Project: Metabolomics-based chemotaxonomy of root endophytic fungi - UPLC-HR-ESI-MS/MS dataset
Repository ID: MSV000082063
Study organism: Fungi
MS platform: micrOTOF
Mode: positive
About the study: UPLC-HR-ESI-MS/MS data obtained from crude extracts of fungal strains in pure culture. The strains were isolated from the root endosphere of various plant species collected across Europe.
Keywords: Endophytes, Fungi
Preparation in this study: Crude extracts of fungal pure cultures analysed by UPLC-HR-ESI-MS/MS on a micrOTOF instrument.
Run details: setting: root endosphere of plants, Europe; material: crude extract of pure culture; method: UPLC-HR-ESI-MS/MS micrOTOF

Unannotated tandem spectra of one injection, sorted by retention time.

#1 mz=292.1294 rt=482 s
mz,intensity
95.108,13
95.102,21
95.096,49
95.090,100
95.083,95
95.077,39

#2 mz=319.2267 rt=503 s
mz,intensity
283.180,31
127.083,49
102.133,100
101.864,4
95.096,19
95.090,45
95.083,62
95.077,38

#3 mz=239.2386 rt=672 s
mz,intensity
102.140,50
102.133,97
102.127,100
102.120,50
97.082,4
97.076,4
97.069,14
97.063,29
97.057,30
97.050,14
96.108,6
96.102,10
96.096,21
96.089,47
96.083,47
96.077,21
95.083,7
95.077,6

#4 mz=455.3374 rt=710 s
mz,intensity
342.315,59
327.290,42
279.155,58
265.158,33
253.166,46
231.182,30
203.102,42
179.076,66
151.158,63
147.117,100
123.119,68
119.059,41
107.089,50
100.115,48
100.109,62
100.102,36
97.038,39
97.032,47
